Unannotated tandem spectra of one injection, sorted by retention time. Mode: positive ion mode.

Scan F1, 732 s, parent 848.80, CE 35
mz: 430.88; 560.79; 575.76; 576.79; 711.98; 712.91; 733.63; 734.69; 752.82; 753.95; 754.86; 785.00; 802.80; 812.69; 829.69; 830.74; 831.69; 848.93
Relative intensity: 35; 6; 6; 49; 41; 100; 42; 72; 15; 15; 26; 8; 7; 5; 20; 74; 10; 10

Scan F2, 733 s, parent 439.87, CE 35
mz: 158.94; 304.05; 305.01; 325.92; 344.96; 345.84; 346.95; 421.19; 421.85; 422.85; 423.77
Relative intensity: 73; 7; 8; 10; 6; 11; 23; 6; 89; 100; 5

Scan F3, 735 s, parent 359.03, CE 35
mz: 265.01; 269.01; 269.98; 271.02; 287.05; 327.09; 338.89; 341.00; 341.93; 358.74
Relative intensity: 4; 5; 10; 6; 4; 7; 5; 100; 5; 11

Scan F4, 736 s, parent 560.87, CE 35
mz: 158.89; 423.29; 424.21; 424.95; 430.84; 445.83; 446.96; 463.76; 466.23; 466.93; 483.78; 513.91; 525.01; 541.15; 542.12; 542.98; 543.78; 561.02
Relative intensity: 27; 4; 9; 54; 5; 8; 15; 5; 25; 100; 5; 6; 5; 13; 30; 76; 12; 7

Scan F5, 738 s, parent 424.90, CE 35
mz: 158.96; 331.02; 406.04; 406.90
Relative intensity: 100; 14; 5; 20

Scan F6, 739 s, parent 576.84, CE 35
mz: 439.89; 440.81; 461.92; 462.94; 480.62; 481.80; 482.81; 500.67; 515.00; 533.02; 541.03; 557.78; 558.83; 576.86
Relative intensity: 15; 25; 15; 20; 5; 16; 54; 5; 4; 6; 8; 18; 100; 11

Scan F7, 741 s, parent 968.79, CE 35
mz: 560.95; 696.83; 832.11; 832.85; 853.99; 854.75; 932.50; 950.75; 968.60
Relative intensity: 32; 42; 18; 100; 5; 20; 5; 22; 4

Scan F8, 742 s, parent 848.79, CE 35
mz: 430.97; 560.86; 575.91; 576.90; 696.79; 711.94; 712.81; 733.09; 733.83; 734.84; 752.50; 753.70; 754.82; 801.42; 802.50; 829.81; 830.72; 848.78
Relative intensity: 41; 11; 21; 71; 8; 79; 92; 30; 57; 100; 15; 17; 49; 8; 10; 64; 88; 20

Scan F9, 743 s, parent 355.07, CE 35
mz: 266.92; 284.93; 336.77; 339.14
Relative intensity: 100; 10; 15; 4

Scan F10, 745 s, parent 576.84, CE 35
mz: 439.82; 440.89; 462.17; 462.97; 479.56; 480.91; 482.05; 482.78; 492.11; 500.61; 513.94; 532.01; 558.13; 558.91; 559.99; 576.58
Relative intensity: 6; 27; 18; 34; 5; 11; 9; 56; 4; 10; 4; 4; 43; 100; 6; 10

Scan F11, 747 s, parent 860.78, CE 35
mz: 578.74; 588.89; 723.95; 724.94; 745.12; 745.74; 746.66; 763.64; 764.68; 766.06; 766.84; 775.65; 814.15; 814.91; 841.84; 842.69; 843.57; 860.99
Relative intensity: 8; 14; 63; 60; 15; 89; 98; 12; 7; 31; 33; 16; 15; 12; 68; 100; 9; 9

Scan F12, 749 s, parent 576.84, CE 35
mz: 440.01; 440.96; 461.75; 462.85; 479.50; 480.11; 481.83; 482.90; 491.54; 500.60; 513.51; 541.04; 557.25; 558.00; 558.76; 559.40; 577.07
Relative intensity: 11; 27; 11; 35; 7; 4; 16; 46; 7; 5; 6; 8; 8; 23; 100; 10; 6

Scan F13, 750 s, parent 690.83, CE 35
mz: 554.86; 576.92; 595.96; 596.87; 672.12; 672.83
Relative intensity: 24; 11; 8; 100; 19; 35

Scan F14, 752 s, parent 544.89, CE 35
mz: 158.93; 407.99; 408.82; 430.85; 449.89; 450.96; 468.77; 526.21; 526.87; 527.91; 544.85
Relative intensity: 25; 4; 12; 23; 4; 31; 5; 13; 100; 10; 9

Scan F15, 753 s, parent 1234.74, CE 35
mz: 826.70; 962.30; 962.91; 1097.89; 1098.63; 1120.50; 1140.65
Relative intensity: 21; 6; 21; 16; 100; 10; 4

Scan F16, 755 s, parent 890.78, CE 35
mz: 560.93; 618.74; 753.86; 754.74; 775.65; 776.68; 794.74; 795.80; 796.74; 852.38; 854.66; 871.05; 872.07; 872.79; 890.66
Relative intensity: 16; 18; 34; 100; 20; 51; 8; 9; 17; 4; 5; 5; 42; 41; 12

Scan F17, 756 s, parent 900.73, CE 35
mz: 560.91; 696.85; 762.84; 763.78; 764.77; 785.10; 785.93; 786.82; 804.61; 805.79; 806.80; 836.95; 853.70; 854.95; 864.69; 881.93; 882.77; 900.99
Relative intensity: 90; 100; 12; 59; 83; 13; 62; 72; 13; 12; 54; 10; 7; 10; 9; 48; 62; 9

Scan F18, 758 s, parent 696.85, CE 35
mz: 560.88; 582.83; 602.70; 678.72
Relative intensity: 100; 4; 9; 10

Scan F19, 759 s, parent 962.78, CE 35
mz: 826.68; 848.75; 868.72
Relative intensity: 100; 4; 8

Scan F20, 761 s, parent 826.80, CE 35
mz: 560.83; 689.84; 690.76; 696.90; 708.10; 711.72; 712.75; 731.91; 732.76; 807.99; 808.76
Relative intensity: 4; 14; 100; 4; 7; 9; 20; 5; 20; 10; 19

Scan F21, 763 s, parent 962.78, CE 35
mz: 826.67; 848.75; 868.81; 944.40
Relative intensity: 100; 4; 11; 4

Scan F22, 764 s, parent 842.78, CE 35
mz: 560.31; 560.95; 577.80; 592.90; 705.70; 706.78; 727.88; 728.78; 745.61; 746.76; 747.82; 748.77; 756.82; 757.86; 806.35; 823.82; 824.70; 842.81
Relative intensity: 10; 98; 8; 8; 52; 100; 63; 93; 11; 15; 20; 45; 8; 8; 17; 86; 97; 31

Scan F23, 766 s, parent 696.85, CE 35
mz: 560.83; 582.86; 602.84; 678.87
Relative intensity: 100; 5; 9; 6

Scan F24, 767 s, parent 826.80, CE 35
mz: 690.00; 690.84; 708.27; 711.86; 712.75; 732.69; 808.11; 808.85; 826.72
Relative intensity: 17; 100; 9; 7; 14; 28; 17; 15; 5

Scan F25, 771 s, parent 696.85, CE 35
mz: 560.83; 582.87; 602.78; 678.76
Relative intensity: 100; 5; 8; 7

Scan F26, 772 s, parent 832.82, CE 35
mz: 424.99; 430.87; 560.92; 696.18; 696.79; 717.95; 718.75; 738.73; 813.96; 814.77
Relative intensity: 6; 4; 16; 18; 100; 5; 11; 20; 7; 14

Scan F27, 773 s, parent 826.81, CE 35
mz: 544.71; 560.90; 689.97; 690.94; 708.01; 711.77; 712.70; 732.90; 807.79; 808.71
Relative intensity: 4; 5; 17; 100; 11; 7; 14; 21; 13; 22

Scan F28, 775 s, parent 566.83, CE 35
mz: 430.79; 452.93; 472.03; 472.86; 530.78; 547.95; 548.86; 566.73
Relative intensity: 100; 20; 6; 25; 6; 15; 75; 13

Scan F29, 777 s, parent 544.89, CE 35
mz: 158.84; 409.05; 430.15; 431.02; 450.36; 451.07; 508.73; 524.57; 526.78; 527.75; 544.77
Relative intensity: 18; 7; 5; 15; 14; 13; 5; 5; 100; 6; 6

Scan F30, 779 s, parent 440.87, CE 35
mz: 159.03; 303.96; 325.80; 346.21; 347.06; 355.01; 395.96; 420.81; 421.86; 422.90; 423.96
Relative intensity: 42; 9; 13; 10; 17; 5; 4; 14; 37; 100; 4

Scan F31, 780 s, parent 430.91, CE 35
mz: 159.00; 294.98; 336.88; 342.13; 412.86
Relative intensity: 100; 17; 29; 8; 15

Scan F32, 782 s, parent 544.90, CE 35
mz: 158.96; 408.97; 430.83; 450.83; 526.78; 527.80
Relative intensity: 18; 12; 22; 29; 100; 6

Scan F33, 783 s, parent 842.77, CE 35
mz: 560.89; 570.79; 705.86; 706.82; 709.84; 727.71; 728.70; 745.96; 746.82; 747.78; 748.76; 749.66; 756.85; 796.76; 806.72; 823.69; 824.70; 842.80
Relative intensity: 94; 11; 56; 80; 7; 43; 92; 11; 11; 14; 43; 8; 8; 15; 13; 75; 100; 14

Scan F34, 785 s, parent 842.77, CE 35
mz: 560.82; 705.75; 706.71; 727.86; 728.72; 746.57; 747.56; 748.77; 756.70; 766.21; 795.97; 796.61; 798.89; 806.70; 822.77; 823.73; 824.69; 842.85
Relative intensity: 86; 48; 93; 42; 81; 10; 7; 44; 9; 7; 6; 6; 7; 12; 9; 56; 100; 20

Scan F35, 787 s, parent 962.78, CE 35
mz: 826.69; 848.80; 868.83; 944.36
Relative intensity: 100; 5; 11; 5

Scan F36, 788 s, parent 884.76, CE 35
mz: 747.82; 748.87; 769.11; 769.84; 770.85; 789.75; 790.71; 865.72; 866.74; 884.65
Relative intensity: 18; 100; 7; 16; 31; 5; 16; 27; 27; 7

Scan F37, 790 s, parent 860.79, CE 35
mz: 588.75; 723.90; 724.84; 745.14; 745.81; 746.77; 764.69; 765.71; 766.67; 814.19; 814.96; 824.73; 828.73; 840.90; 841.76; 842.71; 843.47; 860.80
Relative intensity: 15; 40; 40; 9; 45; 68; 7; 7; 22; 6; 6; 11; 6; 6; 36; 100; 7; 12

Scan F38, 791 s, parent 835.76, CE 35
mz: 562.79; 698.04; 698.80; 699.81; 720.72; 721.70; 738.90; 739.83; 740.72; 741.70; 749.66; 750.77; 772.56; 798.86; 799.82; 816.65; 817.69; 835.67
Relative intensity: 9; 7; 77; 68; 59; 62; 7; 8; 19; 38; 7; 16; 9; 12; 8; 82; 100; 21

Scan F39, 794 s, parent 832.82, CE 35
mz: 424.96; 430.99; 560.81; 696.78; 717.83; 718.70; 738.63; 813.82; 814.66
Relative intensity: 4; 4; 10; 100; 4; 12; 17; 4; 12

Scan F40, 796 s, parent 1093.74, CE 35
mz: 685.01; 820.87; 826.75; 862.91; 956.67; 957.68; 979.12; 979.77; 998.73; 999.69; 1074.65; 1075.69
Relative intensity: 5; 10; 7; 6; 100; 43; 26; 23; 15; 15; 13; 9

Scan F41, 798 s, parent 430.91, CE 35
mz: 158.91; 295.02; 336.93; 342.06; 343.03; 412.18; 412.86
Relative intensity: 100; 22; 27; 8; 5; 7; 18

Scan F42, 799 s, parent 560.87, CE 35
mz: 158.93; 339.74; 423.73; 424.96; 446.93; 465.79; 466.82; 484.80; 516.16; 524.87; 540.93; 541.97; 542.86; 560.83
Relative intensity: 14; 5; 12; 43; 14; 12; 94; 4; 8; 9; 13; 24; 100; 13

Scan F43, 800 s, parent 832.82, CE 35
mz: 424.92; 560.90; 696.67; 718.79; 738.67; 813.89; 814.71
Relative intensity: 5; 13; 100; 13; 15; 6; 13

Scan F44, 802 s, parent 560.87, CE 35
mz: 158.94; 423.97; 424.84; 446.98; 466.01; 466.87; 467.83; 485.19; 524.65; 540.88; 541.98; 542.96; 543.87; 560.67
Relative intensity: 14; 8; 49; 23; 16; 63; 5; 5; 10; 8; 23; 100; 10; 15

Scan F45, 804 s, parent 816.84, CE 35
mz: 430.98; 545.02; 680.14; 680.97; 690.91; 701.97; 702.88; 720.77; 722.22; 722.88; 740.59; 770.85; 772.06; 780.73; 798.02; 798.79; 799.69; 816.61
Relative intensity: 14; 35; 33; 70; 15; 24; 74; 8; 20; 25; 6; 7; 7; 10; 48; 100; 7; 19

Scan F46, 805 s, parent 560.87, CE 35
mz: 158.89; 424.26; 424.96; 446.31; 447.03; 466.32; 466.97; 524.93; 542.00; 542.79; 543.66; 560.79
Relative intensity: 14; 12; 37; 10; 6; 11; 63; 8; 29; 100; 13; 17

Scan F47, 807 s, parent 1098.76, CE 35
mz: 560.89; 691.03; 826.66; 962.12; 962.74; 983.69; 984.63; 1079.52; 1080.56
Relative intensity: 4; 5; 15; 23; 100; 6; 10; 6; 6

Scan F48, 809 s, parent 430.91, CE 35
mz: 158.96; 294.89; 336.74; 341.99; 412.76
Relative intensity: 100; 20; 37; 8; 26

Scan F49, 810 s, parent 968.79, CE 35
mz: 561.04; 696.68; 831.73; 832.71; 853.88; 854.75; 874.72; 932.62; 950.68
Relative intensity: 9; 14; 8; 100; 6; 33; 23; 4; 13

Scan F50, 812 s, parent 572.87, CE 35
mz: 436.77; 458.36; 459.02; 478.77; 552.83; 554.15; 554.83; 555.88; 572.83
Relative intensity: 48; 10; 34; 32; 9; 18; 100; 9; 18

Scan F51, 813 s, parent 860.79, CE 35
mz: 588.18; 589.03; 723.87; 724.86; 728.71; 745.71; 746.71; 763.55; 764.63; 765.63; 766.69; 814.91; 824.78; 840.91; 842.07; 842.82; 843.81; 860.68
Relative intensity: 8; 5; 46; 58; 7; 73; 98; 6; 9; 10; 29; 8; 10; 8; 63; 100; 8; 9

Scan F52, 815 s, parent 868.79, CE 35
mz: 596.96; 731.15; 731.92; 732.74; 753.13; 753.87; 754.81; 772.20; 773.80; 774.81; 822.80; 823.74; 832.58; 848.91; 849.70; 850.67; 851.56; 868.52
Relative intensity: 7; 9; 21; 58; 7; 32; 61; 7; 12; 26; 12; 5; 10; 9; 49; 100; 5; 16

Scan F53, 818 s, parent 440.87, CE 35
mz: 158.98; 303.85; 304.93; 325.83; 326.94; 346.16; 346.88; 364.96; 403.91; 404.91; 421.77; 422.90; 423.92; 440.72
Relative intensity: 47; 9; 7; 13; 10; 5; 21; 4; 5; 6; 53; 100; 9; 11

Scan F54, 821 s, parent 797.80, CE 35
mz: 576.67; 660.83; 661.86; 665.75; 683.08; 683.85; 700.78; 701.66; 703.06; 703.87; 751.73; 759.69; 761.92; 778.19; 778.94; 779.70; 780.70; 797.76
Relative intensity: 9; 39; 52; 13; 51; 65; 10; 9; 27; 35; 23; 7; 9; 16; 36; 100; 13; 14

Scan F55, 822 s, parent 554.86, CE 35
mz: 417.91; 418.78; 425.05; 440.07; 440.80; 459.70; 460.96; 478.35; 508.92; 516.82; 518.91; 534.98; 536.23; 536.90; 537.93; 554.90
Relative intensity: 12; 34; 8; 4; 25; 10; 79; 8; 4; 9; 7; 7; 41; 100; 10; 6

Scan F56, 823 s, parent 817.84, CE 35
mz: 430.85; 544.93; 545.95; 680.77; 681.86; 702.75; 703.80; 720.92; 721.63; 722.95; 723.77; 771.51; 781.52; 798.89; 799.85; 800.83; 817.46; 818.18
Relative intensity: 12; 15; 8; 50; 55; 20; 59; 15; 11; 23; 22; 14; 12; 29; 100; 8; 14; 9

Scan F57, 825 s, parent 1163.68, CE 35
mz: 696.73; 703.72; 754.71; 832.99; 881.74; 890.60; 956.79; 1026.82; 1027.73; 1048.22; 1048.97; 1049.69; 1067.28; 1068.28; 1069.62; 1116.69; 1144.57; 1145.56
Relative intensity: 12; 6; 23; 14; 10; 18; 18; 80; 100; 11; 38; 47; 8; 13; 14; 9; 23; 49

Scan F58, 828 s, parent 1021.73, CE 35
mz: 739.65; 748.83; 884.62; 885.70; 906.74; 907.86; 925.62; 927.59; 975.75; 1002.93; 1003.77; 1021.37
Relative intensity: 5; 8; 100; 48; 24; 50; 6; 16; 4; 7; 12; 4

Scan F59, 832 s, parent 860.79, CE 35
mz: 723.41; 724.15; 724.92; 728.92; 745.74; 746.80; 763.54; 764.53; 765.91; 766.83; 775.64; 813.46; 814.58; 824.72; 841.88; 842.68; 843.46; 860.67
Relative intensity: 16; 39; 44; 8; 77; 100; 14; 12; 15; 40; 13; 7; 12; 13; 49; 92; 9; 15

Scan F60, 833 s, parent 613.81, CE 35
mz: 408.91; 476.97; 477.94; 498.85; 499.80; 518.86; 519.96; 536.56; 537.78; 542.22; 567.55; 569.16; 577.00; 592.79; 594.80; 595.93; 596.87; 613.56
Relative intensity: 6; 31; 28; 47; 17; 100; 72; 5; 8; 5; 5; 5; 9; 8; 80; 55; 8; 17

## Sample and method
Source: Homo sapiens
Mass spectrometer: Thermo LTQ XL
Run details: method: gel loaded with 175ug_Peptide; material: sweat; fraction: gel slice 12; treatment: exercise on treadmill; chromatography: Reversed phase; Easy-Spray PepMap 50µm x 150µm, 100Å, 2µm
Data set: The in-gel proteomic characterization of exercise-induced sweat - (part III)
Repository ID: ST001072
